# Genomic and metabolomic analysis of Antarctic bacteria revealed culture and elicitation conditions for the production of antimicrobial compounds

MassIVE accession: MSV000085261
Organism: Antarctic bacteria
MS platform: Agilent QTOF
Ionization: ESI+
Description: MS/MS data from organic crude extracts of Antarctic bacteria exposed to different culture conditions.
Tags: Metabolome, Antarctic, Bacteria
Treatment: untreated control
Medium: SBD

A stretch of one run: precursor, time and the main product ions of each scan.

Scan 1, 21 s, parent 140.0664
140.070 [75] 109.051 [12] 96.079 [100]
94.048 [20] 84.964 [4] 83.000 [5]
82.063 [34] 80.995 [22] 71.047 [15]
56.941 [24] 53.002 [18]

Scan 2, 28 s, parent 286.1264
240.096 [3] 168.076 [4] 167.064 [3]
144.990 [4] 124.075 [4] 111.061 [11]
110.058 [100] 109.025 [3] 97.027 [19]
89.019 [3] 82.065 [10] 80.049 [3]
69.033 [11] 68.048 [4] 61.042 [4]
56.047 [5] 53.038 [9]

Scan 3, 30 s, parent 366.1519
366.152 [100] 358.907 [3] 351.128 [1]
349.082 [1] 348.141 [2] 348.115 [2]
333.141 [3] 325.037 [2] 307.021 [2]
281.070 [2] 278.073 [2] 258.086 [2]
242.054 [5] 234.064 [2] 215.079 [2]
190.078 [3] 172.086 [3] 106.023 [2]

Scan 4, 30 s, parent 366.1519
366.150 [100] 351.161 [9] 348.103 [9]
339.076 [7] 334.125 [8] 282.004 [8]
222.107 [9] 206.077 [14] 190.082 [59]
173.075 [10] 172.071 [52] 167.025 [7]
162.086 [6] 122.092 [9] 109.032 [6]
101.063 [8] 99.041 [5] 60.054 [6]

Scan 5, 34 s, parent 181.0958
155.114 [7] 153.093 [24] 140.066 [7]
139.091 [6] 137.058 [5] 126.062 [7]
125.064 [100] 123.045 [7] 114.048 [8]
85.038 [7] 84.039 [25] 83.040 [9]
82.950 [7] 71.065 [10] 70.059 [36]
62.926 [7] 57.063 [6] 55.047 [15]

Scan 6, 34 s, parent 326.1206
308.081 [40] 294.091 [17] 277.073 [35]
271.967 [29] 257.021 [40] 208.052 [54]
165.043 [100] 150.047 [41] 134.861 [64]
95.040 [13]

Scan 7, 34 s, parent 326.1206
310.118 [7] 296.100 [22] 295.091 [12]
294.087 [45] 284.090 [8] 260.082 [10]
254.031 [12] 249.106 [7] 237.068 [10]
218.075 [10] 204.091 [11] 202.091 [7]
202.074 [11] 152.063 [52] 150.047 [100]
127.030 [14] 97.021 [36] 71.045 [13]

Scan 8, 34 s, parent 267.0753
252.043 [6] 239.091 [17] 223.999 [4]
216.062 [4] 204.080 [6] 203.069 [100]
176.048 [7] 130.058 [5] 128.105 [3]
124.064 [5] 97.019 [9]

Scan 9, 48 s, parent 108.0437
108.042 [100] 91.054 [6] 83.045 [7]
82.036 [6] 81.934 [19] 81.032 [16]
80.046 [46] 70.027 [3] 69.031 [2]
67.049 [5] 66.037 [3] 66.014 [3]
55.014 [6] 54.937 [4] 53.036 [60]
51.983 [6]

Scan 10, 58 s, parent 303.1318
286.119 [9] 285.110 [100] 285.061 [7]
267.096 [7] 260.118 [8] 207.077 [4]
206.070 [6] 195.078 [18] 193.144 [5]
113.061 [3] 61.023 [12]

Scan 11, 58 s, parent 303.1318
286.116 [16] 286.084 [4] 285.111 [100]
267.103 [6] 249.090 [4] 246.135 [4]
208.087 [3] 207.076 [17] 206.068 [4]
196.081 [18] 195.081 [55]

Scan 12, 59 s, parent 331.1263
316.096 [9] 315.114 [8] 314.110 [34]
313.105 [100] 302.081 [13] 282.054 [8]
275.119 [8] 275.095 [9] 230.987 [10]
186.026 [9] 179.070 [8] 170.063 [8]
169.064 [95] 157.053 [11] 130.072 [11]
130.052 [10] 127.024 [10] 74.047 [9]

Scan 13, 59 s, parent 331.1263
313.102 [6] 227.068 [3] 170.065 [14]
169.064 [100] 146.042 [3] 123.083 [3]
97.018 [11] 69.024 [15]

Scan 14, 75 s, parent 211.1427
211.141 [100] 195.109 [8] 186.089 [6]
183.150 [10] 175.033 [4] 168.135 [4]
164.062 [10] 139.131 [6] 126.052 [7]
114.086 [6] 97.074 [4] 86.096 [32]
70.063 [19]

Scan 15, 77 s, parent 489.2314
197.091 [7] 169.099 [24] 136.042 [18]
72.052 [13] 70.036 [100]

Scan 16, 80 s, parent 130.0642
130.062 [100] 118.059 [3] 117.053 [9]
115.051 [3] 105.065 [3] 103.053 [5]
91.052 [3] 87.100 [4] 86.093 [57]
66.044 [5]

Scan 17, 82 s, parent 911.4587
911.465 [100] 798.370 [1]

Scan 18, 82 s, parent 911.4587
911.464 [100] 798.381 [1]

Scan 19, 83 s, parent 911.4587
911.661 [1] 911.466 [100]

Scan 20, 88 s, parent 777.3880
777.391 [100] 761.374 [2] 760.391 [15]
759.393 [12] 635.293 [2] 590.229 [3]
532.242 [3] 531.242 [4] 531.218 [3]
503.235 [3] 497.223 [2] 474.270 [3]
418.187 [2] 384.159 [3] 287.113 [4]
259.117 [3] 230.156 [3] 202.097 [5]

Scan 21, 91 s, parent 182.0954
182.098 [14] 180.044 [100] 168.041 [16]
167.036 [29] 166.038 [23] 165.042 [34]
165.033 [34] 157.029 [15] 141.032 [17]
136.064 [13] 115.019 [24] 94.036 [12]
91.021 [14] 84.050 [20] 80.021 [17]
72.015 [25] 70.038 [17] 68.967 [22]

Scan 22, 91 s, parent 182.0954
180.053 [84] 179.036 [23] 167.041 [17]
166.026 [29] 165.036 [29] 164.026 [51]
152.022 [46] 128.021 [26] 127.021 [78]
117.022 [28] 115.020 [100] 92.029 [33]
91.022 [38] 80.988 [37] 77.009 [16]
70.034 [18] 67.025 [53] 53.010 [21]

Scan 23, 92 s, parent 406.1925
338.138 [7] 308.102 [11] 307.092 [100]
294.112 [9] 293.114 [7] 291.048 [12]
291.033 [16] 263.041 [9] 246.097 [10]
227.049 [7] 225.122 [7] 214.068 [11]
191.081 [6] 166.087 [8] 164.034 [7]
132.066 [9] 120.045 [13] 69.039 [8]

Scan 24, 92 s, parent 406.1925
307.088 [46] 263.044 [98] 211.043 [44]
210.034 [100] 207.040 [28] 206.049 [37]
184.016 [32] 179.069 [23] 156.052 [30]
144.047 [69] 140.030 [25] 138.024 [28]
137.032 [54] 135.011 [37] 120.047 [47]
99.028 [29] 86.063 [24] 73.003 [29]

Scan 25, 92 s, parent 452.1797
438.189 [45] 437.257 [31] 436.201 [27]
435.248 [30] 339.070 [100] 338.075 [35]
337.056 [26] 323.104 [26] 311.174 [40]
309.180 [31] 294.159 [36] 293.113 [27]
261.089 [26] 251.102 [77] 234.108 [27]
229.113 [33] 229.058 [31] 59.031 [27]

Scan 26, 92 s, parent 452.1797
340.073 [14] 339.066 [60] 311.125 [16]
251.103 [15] 250.081 [14] 246.085 [20]
242.007 [33] 196.019 [15] 196.004 [19]
194.073 [14] 193.062 [16] 170.056 [14]
169.037 [16] 142.029 [14] 138.020 [100]
136.050 [16] 121.997 [15] 70.036 [81]

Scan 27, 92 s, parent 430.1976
320.089 [9] 319.091 [64] 299.082 [4]
273.083 [4] 230.121 [14] 229.119 [44]
206.005 [6] 202.015 [4] 174.021 [10]
118.055 [4] 71.039 [5] 70.037 [100]
60.982 [8]

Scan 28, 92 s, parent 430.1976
319.090 [10] 273.088 [4] 206.006 [16]
188.996 [4] 187.994 [12] 174.023 [7]
86.064 [5] 72.052 [4] 71.041 [7]
70.037 [100] 60.984 [20]

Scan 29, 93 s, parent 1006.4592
1006.468 [100] 714.497 [1] 599.265 [1]
530.633 [1] 505.277 [1] 498.169 [1]

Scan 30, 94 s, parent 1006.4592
1006.466 [100] 978.491 [1] 844.389 [1]
664.692 [1] 518.287 [1] 509.193 [1]
476.205 [1] 231.291 [1]
